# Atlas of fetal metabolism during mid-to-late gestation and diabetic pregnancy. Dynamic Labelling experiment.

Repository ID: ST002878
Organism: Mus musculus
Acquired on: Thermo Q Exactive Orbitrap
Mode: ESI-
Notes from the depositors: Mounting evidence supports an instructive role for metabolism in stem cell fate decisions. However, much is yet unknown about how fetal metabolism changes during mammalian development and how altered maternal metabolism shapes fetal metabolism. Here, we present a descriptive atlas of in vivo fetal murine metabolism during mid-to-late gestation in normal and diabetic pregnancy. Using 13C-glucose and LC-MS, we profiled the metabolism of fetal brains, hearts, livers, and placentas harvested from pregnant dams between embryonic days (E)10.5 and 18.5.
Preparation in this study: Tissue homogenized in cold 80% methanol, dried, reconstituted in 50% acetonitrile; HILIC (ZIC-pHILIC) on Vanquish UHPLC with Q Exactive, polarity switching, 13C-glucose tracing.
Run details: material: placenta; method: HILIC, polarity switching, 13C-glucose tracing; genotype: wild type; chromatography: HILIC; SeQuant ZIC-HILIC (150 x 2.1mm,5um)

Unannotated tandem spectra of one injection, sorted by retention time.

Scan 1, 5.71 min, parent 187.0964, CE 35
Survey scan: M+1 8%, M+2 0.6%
125.096 100
187.096 35
97.065 4
169.086 3
143.106 3
143.070 2

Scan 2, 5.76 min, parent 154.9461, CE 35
154.946 100
136.990 2
80.964 2
136.935 1
76.969 1
111.018 1
66.076 1

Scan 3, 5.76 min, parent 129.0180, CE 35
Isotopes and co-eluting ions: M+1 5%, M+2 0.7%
87.044 100
89.012 33
65.013 31
85.952 29

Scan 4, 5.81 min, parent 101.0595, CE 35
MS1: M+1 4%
59.012 100
80.853 75

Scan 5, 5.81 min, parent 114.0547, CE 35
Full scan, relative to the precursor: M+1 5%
114.055 100
66.033 2
86.023 1

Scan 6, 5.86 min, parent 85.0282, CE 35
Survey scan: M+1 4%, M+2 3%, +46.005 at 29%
72.992 100
58.238 36
56.129 35
56.249 35
70.457 35
51.237 33

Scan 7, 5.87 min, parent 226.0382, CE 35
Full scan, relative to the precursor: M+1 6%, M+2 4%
166.017 100
80.964 12
79.956 9
226.038 6
136.006 5

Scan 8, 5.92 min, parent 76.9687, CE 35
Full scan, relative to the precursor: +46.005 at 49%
76.969 100
59.966 1

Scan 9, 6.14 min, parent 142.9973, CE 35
88.039 100
101.059 48
118.040 45
71.013 44
101.071 32
83.049 26
56.994 21
115.002 20
87.008 20
83.012 15
129.113 11
109.987 10
99.080 10

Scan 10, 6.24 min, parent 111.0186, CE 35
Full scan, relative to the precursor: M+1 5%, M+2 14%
111.019 100
83.012 14
83.049 1
93.094 1
85.119 1
53.009 1

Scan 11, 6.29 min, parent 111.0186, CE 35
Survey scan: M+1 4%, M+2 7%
68.994 100
85.028 75
57.033 11
102.861 8
88.863 8
94.979 8
55.959 7

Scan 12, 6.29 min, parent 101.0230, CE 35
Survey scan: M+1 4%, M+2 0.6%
59.013 100
75.007 12
60.911 10

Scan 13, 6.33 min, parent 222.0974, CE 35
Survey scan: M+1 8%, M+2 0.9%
60.992 100
73.028 40
101.023 36
71.012 9
130.050 9
59.012 7
59.984 7
83.012 5
57.033 4
87.007 3
133.068 3
88.046 2
58.893 2

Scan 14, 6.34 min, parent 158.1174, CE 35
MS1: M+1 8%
158.117 100
128.070 1

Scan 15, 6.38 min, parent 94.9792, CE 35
76.969 100
94.979 59

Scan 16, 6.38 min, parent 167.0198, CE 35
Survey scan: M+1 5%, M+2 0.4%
167.020 100
124.014 62
96.019 8
69.008 3
97.003 2
142.024 1

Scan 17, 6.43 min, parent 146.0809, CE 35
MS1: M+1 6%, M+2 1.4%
59.013 100
146.081 26
102.033 2

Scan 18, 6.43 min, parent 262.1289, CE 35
101.023 100
194.826 93
137.023 90
55.009 68

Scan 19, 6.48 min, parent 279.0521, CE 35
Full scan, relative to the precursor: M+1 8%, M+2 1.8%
279.052 100
99.007 64
161.025 57
61.009 11
101.004 10
135.029 4
219.031 3
143.015 3
201.020 2

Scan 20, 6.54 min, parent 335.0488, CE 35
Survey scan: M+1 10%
167.020 100
99.007 15
138.986 7
124.014 7
161.025 6
220.993 5
120.976 4
239.003 3
278.930 3

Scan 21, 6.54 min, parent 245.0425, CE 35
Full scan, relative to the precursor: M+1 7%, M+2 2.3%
152.995 100
171.005 53
245.043 51
78.958 38
96.968 3

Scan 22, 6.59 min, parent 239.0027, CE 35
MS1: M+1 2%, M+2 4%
138.986 100
99.007 96
120.976 67
126.091 50
220.993 39
89.023 36
71.012 20
176.985 18
239.003 17
143.014 16
181.027 12
223.028 11
101.023 10
59.012 10

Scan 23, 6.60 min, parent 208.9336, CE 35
142.997 100
92.927 57
72.992 47
89.023 45
101.023 43
71.012 38
59.012 36
112.986 27
119.034 22
172.956 17
154.946 16
173.008 13
87.007 12
99.007 8

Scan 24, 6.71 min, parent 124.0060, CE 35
124.006 100
79.956 55
84.070 4
60.935 4

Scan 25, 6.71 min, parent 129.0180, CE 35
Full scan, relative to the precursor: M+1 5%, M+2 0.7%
87.044 100
74.023 28
89.013 24
72.992 24
85.065 22
120.154 21
52.038 17

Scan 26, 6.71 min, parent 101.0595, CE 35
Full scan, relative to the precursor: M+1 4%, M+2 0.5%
59.013 100
88.046 56
76.095 55
82.028 53

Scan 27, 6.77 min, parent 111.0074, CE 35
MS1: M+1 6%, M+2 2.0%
85.028 100
68.994 73
84.020 12
94.979 9
57.033 8
69.033 7
83.013 6

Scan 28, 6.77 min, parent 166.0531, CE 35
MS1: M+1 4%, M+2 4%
166.053 100
79.956 37
80.964 3

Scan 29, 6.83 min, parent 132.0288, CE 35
70.056 100
73.028 24
91.029 12
88.039 9
67.029 5
132.029 5
74.023 3
129.067 3
103.030 3
105.045 3
86.024 3
119.917 3
81.044 3

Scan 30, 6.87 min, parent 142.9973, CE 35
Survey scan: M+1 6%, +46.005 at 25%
71.012 100
115.002 60
87.007 44
101.059 33
83.049 18
118.040 13
127.002 12
85.009 10
123.876 7
83.013 7
59.012 7
121.973 7
